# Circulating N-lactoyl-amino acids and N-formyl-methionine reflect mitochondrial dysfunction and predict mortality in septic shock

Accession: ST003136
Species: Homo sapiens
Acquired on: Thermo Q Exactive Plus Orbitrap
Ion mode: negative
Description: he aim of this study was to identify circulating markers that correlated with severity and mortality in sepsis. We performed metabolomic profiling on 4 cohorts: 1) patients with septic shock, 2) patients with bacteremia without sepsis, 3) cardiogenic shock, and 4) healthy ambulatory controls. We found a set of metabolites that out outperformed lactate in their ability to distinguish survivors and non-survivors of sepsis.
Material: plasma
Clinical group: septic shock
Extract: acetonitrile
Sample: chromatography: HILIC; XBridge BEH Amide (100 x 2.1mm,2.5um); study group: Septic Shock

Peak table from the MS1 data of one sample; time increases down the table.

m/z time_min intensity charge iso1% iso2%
619.020 5.84 3.5e5 - - -
780.502 5.84 3.4e5 2 73 -
118.969 5.84 3.2e5 - - -
113.993 5.84 3.0e5 - - -
686.018 5.84 3.0e5 2 76 -
962.050 5.84 2.9e5 - - -
701.022 5.84 2.8e5 - - -
96.759 5.84 2.8e5 - - -
362.982 5.84 2.4e5 - - -
809.525 5.84 2.3e5 - - -
73.002 5.84 2.2e5 - - -
645.016 5.84 2.1e5 - - -
955.986 5.84 2.0e5 - - -
117.259 5.84 1.6e5 - - -
135.030 5.84 1.6e5 - - -
141.935 5.84 1.4e5 - - -
73.001 5.84 1.1e5 - - -
223.035 5.86 4.3e5 - - -
121.044 5.86 4.0e5 - - -
341.108 5.86 3.9e5 - - -
891.024 5.86 3.4e5 2 56 -
932.025 5.86 2.7e5 - - -
862.505 5.86 2.6e5 - - -
838.043 5.86 2.4e5 - - -
117.019 5.86 2.2e5 - - -
140.009 5.86 2.2e5 - - -
444.985 5.86 2.1e5 - - -
698.999 5.86 1.7e5 - - -
823.010 5.86 1.2e5 - - -
821.504 5.88 2.2e5 - - -
756.040 5.88 1.7e5 - - -
331.050 5.90 5.7e5 - - -
210.050 5.90 4.7e5 - - -
801.086 5.90 4.6e5 - - -
577.059 5.90 4.5e5 - - -
495.057 5.90 4.2e5 - - -
140.906 5.90 2.0e5 - - -
141.137 5.90 1.7e5 - - -
616.997 5.90 1.4e5 - - -
719.083 5.92 6.9e5 - - -
141.041 5.92 6.8e5 - - -
413.053 5.92 6.2e5 - - -
128.035 5.92 5.3e5 - - -
661.042 5.92 2.8e5 - - -
140.973 5.92 1.5e5 - - -
400.071 5.93 3.4e5 - - -
155.033 5.93 3.3e5 - - -
109.041 5.93 1.5e5 - - -
318.069 5.95 5.2e5 - - -
258.047 5.95 5.2e5 - - -
340.050 5.95 3.7e5 - - -
176.044 5.95 3.2e5 - - -
920.548 5.95 2.7e5 - - -
482.075 5.95 1.9e5 - - -
275.097 5.95 1.8e5 - - -
226.028 5.95 1.6e5 - - -
227.087 5.95 1.4e5 - - -
268.042 5.97 7.9e5 - - -
432.048 5.97 6.6e5 - - -
599.064 5.97 5.3e5 - - -
514.051 5.97 4.3e5 - - -
681.067 5.97 3.9e5 - - -
172.033 5.97 2.9e5 - - -
422.054 5.97 2.6e5 - - -
293.034 5.97 1.6e5 - - -
504.057 5.97 1.5e5 - - -
91.030 5.97 1.2e5 - - -
127.997 5.99 7.3e5 - - -
295.052 5.99 5.0e5 - - -
377.055 5.99 4.1e5 - - -
459.059 5.99 3.9e5 - - -
222.912 5.99 3.4e5 - - -
211.030 5.99 3.2e5 - - -
596.054 5.99 3.1e5 - - -
114.020 5.99 2.6e5 - - -
966.958 5.99 2.4e5 - - -
289.012 5.99 1.7e5 - - -
126.017 5.99 1.6e5 - - -
234.070 5.99 1.6e5 - - -
263.020 5.99 1.5e5 - - -
208.020 5.99 1.4e5 - - -
106.042 5.99 1.3e5 - - -
113.036 6.01 3.0e5 - - -
115.076 6.01 2.2e5 - - -
317.034 6.01 1.2e5 - - -
140.992 6.03 4.7e5 - - -
235.031 6.03 1.5e5 - - -
304.851 6.05 4.2e5 - - -
237.049 6.05 4.0e5 - - -
275.038 6.05 3.9e5 - - -
81.991 6.05 3.4e5 - - -
319.052 6.05 2.9e5 - - -
97.027 6.05 2.5e5 - - -
74.025 6.05 2.2e5 - - -
354.016 6.05 1.6e5 - - -
950.928 6.07 2.3e5 - - -
111.020 6.07 1.2e5 - - -
210.000 6.07 8.7e4 - - -
168.028 6.09 7.7e5 - - -
449.109 6.09 3.6e5 - - -
228.049 6.09 3.3e5 - - -
168.078 6.09 2.0e5 - - -
636.043 6.09 1.6e5 - - -
444.984 6.09 1.1e5 - - -
174.088 6.11 4.9e5 - - -
256.091 6.11 4.2e5 - - -
455.129 6.11 4.0e5 - - -
131.083 6.11 3.6e5 - - -
171.028 6.11 3.3e5 - - -
332.035 6.11 3.3e5 - - -
250.081 6.11 2.3e5 - - -
639.957 6.11 1.9e5 - - -
329.987 6.11 1.7e5 - - -
116.972 6.15 7.1e5 - - -
347.020 6.15 2.5e5 - - -
804.464 6.15 2.4e5 - - -
710.982 6.15 1.4e5 - - -
493.994 6.16 7.4e5 - - -
141.041 6.16 7.1e5 - - -
386.986 6.16 1.9e5 - - -
868.926 6.16 1.7e5 - - -
136.033 6.16 1.5e5 - - -
681.961 6.16 1.1e5 - - -
264.016 6.18 7.0e5 - - -
223.031 6.18 6.9e5 - - -
647.972 6.18 4.1e5 - - -
100.010 6.18 3.6e5 - - -
429.024 6.18 2.4e5 - - -
698.999 6.18 2.2e5 - - -
84.991 6.18 9.0e4 - - -
657.498 6.20 5.1e5 - - -
575.495 6.20 3.5e5 - - -
673.028 6.20 2.5e5 - - -
856.944 6.20 2.3e5 - - -
938.947 6.20 2.2e5 - - -
272.013 6.20 1.8e5 - - -
371.015 6.20 1.5e5 - - -
873.985 6.22 5.4e5 2 68 -
616.497 6.22 5.3e5 2 59 -
850.023 6.22 5.0e5 - - -
809.022 6.22 4.7e5 2 52 -
553.988 6.22 4.3e5 - - -
739.501 6.22 3.7e5 - - -
390.034 6.22 3.5e5 - - -
914.985 6.22 3.5e5 - - -
106.986 6.22 3.2e5 - - -
686.017 6.22 2.5e5 - - -
494.995 6.22 2.3e5 - - -
676.993 6.22 2.1e5 - - -
722.461 6.22 1.9e5 - - -
331.000 6.22 1.7e5 - - -
645.016 6.22 1.7e5 - - -
832.983 6.24 7.7e5 - - -
778.992 6.24 7.5e5 - - -
680.958 6.24 7.4e5 - - -
862.003 6.24 7.2e5 - - -
141.029 6.24 7.1e5 - - -
532.983 6.24 7.1e5 1 51 -
304.846 6.24 6.7e5 - - -
717.044 6.24 6.6e5 - - -
803.962 6.24 5.9e5 - - -
305.201 6.24 5.8e5 - - -
450.980 6.24 5.7e5 - - -
635.991 6.24 5.5e5 - - -
222.909 6.24 5.5e5 - - -
860.995 6.24 5.2e5 - - -
768.021 6.24 5.0e5 - - -
594.990 6.24 4.7e5 - - -
710.481 6.24 4.5e5 - - -
223.131 6.24 4.4e5 - - -
688.973 6.24 4.2e5 - - -
885.965 6.24 4.1e5 - - -
751.482 6.24 4.0e5 - - -
792.483 6.24 4.0e5 2 70 -
386.773 6.24 3.8e5 - - -
79.451 6.24 3.7e5 - - -
833.485 6.24 3.5e5 - - -
108.007 6.24 3.1e5 - - -
223.006 6.24 3.0e5 - - -
821.504 6.24 3.0e5 - - -
73.002 6.24 2.9e5 - - -
598.955 6.24 2.6e5 - - -
763.463 6.24 2.4e5 - - -
897.508 6.24 2.3e5 - - -
82.114 6.24 2.1e5 - - -
374.015 6.24 2.0e5 - - -
215.010 6.24 1.9e5 - - -
265.017 6.24 1.8e5 - - -
565.969 6.24 1.7e5 - - -
328.000 6.24 1.7e5 - - -
88.563 6.24 1.4e5 - - -
124.998 6.24 1.4e5 - - -
223.057 6.24 1.2e5 - - -
70.451 6.24 1.1e5 - - -
141.037 6.26 7.6e5 - - -
586.974 6.26 7.0e5 2 51 -
729.975 6.26 4.8e5 - - -
721.959 6.26 4.6e5 - - -
727.019 6.26 4.6e5 - - -
606.970 6.26 3.8e5 - - -
